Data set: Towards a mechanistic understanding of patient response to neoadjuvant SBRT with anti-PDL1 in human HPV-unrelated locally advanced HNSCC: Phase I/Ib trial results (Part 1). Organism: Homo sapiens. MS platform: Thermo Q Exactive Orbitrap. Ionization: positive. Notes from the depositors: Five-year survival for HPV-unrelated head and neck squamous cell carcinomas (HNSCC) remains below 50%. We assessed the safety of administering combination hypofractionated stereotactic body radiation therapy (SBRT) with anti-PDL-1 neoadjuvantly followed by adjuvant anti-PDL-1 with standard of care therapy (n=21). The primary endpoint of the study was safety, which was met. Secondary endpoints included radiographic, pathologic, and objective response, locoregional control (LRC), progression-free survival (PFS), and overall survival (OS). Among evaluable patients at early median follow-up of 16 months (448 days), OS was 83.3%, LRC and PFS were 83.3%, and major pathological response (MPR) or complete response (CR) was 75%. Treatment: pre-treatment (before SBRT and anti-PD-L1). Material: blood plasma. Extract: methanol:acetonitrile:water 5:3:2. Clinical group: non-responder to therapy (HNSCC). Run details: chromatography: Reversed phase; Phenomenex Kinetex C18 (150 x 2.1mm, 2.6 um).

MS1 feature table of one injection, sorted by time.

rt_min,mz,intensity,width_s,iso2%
2.29,232.985,1.7e4,11,-
2.29,235.169,1.4e4,3,-
2.29,281.051,8.8e3,10,-
2.29,180.113,6.8e3,4,-
2.29,102.044,6.0e3,5,-
2.30,274.012,8.0e3,5,-
2.30,241.074,7.1e3,5,-
2.30,181.026,6.0e3,9,-
2.30,151.069,5.4e3,6,-
2.30,400.342,1.1e5,3,-
2.30,170.096,9.7e3,10,-
2.30,200.201,9.6e3,11,-
2.30,465.128,8.5e3,12,-
2.30,390.111,7.9e3,7,-
2.30,192.124,7.0e3,4,-
2.32,89.060,9.2e3,5,-
2.32,196.091,8.2e3,5,-
2.32,151.087,8.1e3,7,-
2.33,123.055,1.4e5,11,-
2.33,121.064,1.3e5,9,-
2.33,113.060,6.2e4,5,-
2.33,166.086,1.4e4,15,-
2.33,170.081,1.2e4,14,-
2.33,183.087,9.1e3,6,-
2.33,115.076,7.2e3,8,-
2.34,83.081,2.0e4,10,-
2.34,127.062,7.1e3,4,-
2.35,366.373,1.2e4,5,-
2.35,340.357,1.2e4,3,-
2.35,168.113,8.4e3,8,-
2.35,172.169,7.6e3,7,-
2.35,122.060,5.3e3,4,-
2.35,426.357,1.8e5,3,-
2.35,149.023,1.2e5,2,-
2.35,279.159,1.1e5,2,-
2.35,326.377,4.3e4,2,-
2.35,301.140,4.3e4,3,-
2.35,205.086,2.6e4,2,-
2.35,190.049,2.1e4,2,-
2.35,840.523,9.4e3,4,-
2.35,136.112,9.0e3,3,-
2.35,120.081,8.4e3,9,-
2.35,801.617,8.2e3,4,-
2.35,170.117,6.1e3,3,-
2.36,74.097,2.8e5,3,-
2.36,272.258,1.9e4,4,-
2.36,284.331,1.6e4,2,-
2.36,73.077,1.2e4,13,-
2.36,118.064,1.0e4,11,-
2.36,103.087,9.5e3,7,-
2.36,531.407,9.4e3,2,-
2.36,177.164,7.9e3,2,-
2.36,257.114,7.6e3,5,-
2.36,223.988,7.6e3,9,-
2.36,153.127,7.3e3,4,-
2.37,150.077,9.7e3,10,-
2.37,115.050,8.9e4,9,-
2.37,111.056,8.3e4,10,-
2.37,771.570,7.6e3,3,-
2.37,105.091,7.1e3,17,-
2.37,96.922,6.9e3,2,-
2.38,269.107,9.7e3,26,-
2.38,315.092,7.1e3,3,-
2.39,298.081,1.4e4,17,-
2.39,112.095,9.8e3,3,-
2.39,79.042,9.5e3,14,-
2.39,114.079,7.9e3,8,-
2.39,192.088,6.8e3,9,-
2.39,72.058,6.0e3,2,-
2.39,136.076,1.8e4,12,-
2.39,374.098,1.0e4,16,-
2.39,110.035,9.6e3,22,-
2.39,134.045,9.6e3,10,-
2.39,241.074,9.5e3,2,-
2.39,224.067,7.6e3,3,-
2.39,106.040,6.9e3,3,-
2.40,247.096,1.2e4,3,-
2.40,216.088,8.9e3,19,-
2.41,83.486,2.3e4,7,-
2.41,139.158,1.0e4,2,-
2.41,141.014,9.6e3,8,-
2.41,85.061,9.0e3,5,-
2.41,227.103,8.7e3,3,-
2.41,82.639,2.3e4,5,-
2.41,595.156,1.1e4,4,-
2.41,82.042,8.2e3,4,-
2.41,173.128,6.7e3,3,-
2.43,101.043,6.6e4,23,-
2.43,151.069,8.8e3,12,-
2.43,127.062,7.0e3,4,-
2.44,113.060,6.4e4,6,-
2.44,81.018,1.1e4,10,-
2.44,196.091,9.6e3,9,-
2.44,99.045,9.4e3,16,-
2.44,123.069,8.8e3,7,-
2.44,200.201,7.8e3,9,-
2.44,189.077,6.9e3,3,-
2.44,83.040,2.0e4,6,-
2.44,168.065,1.1e4,39,-
2.44,147.078,1.0e4,6,-
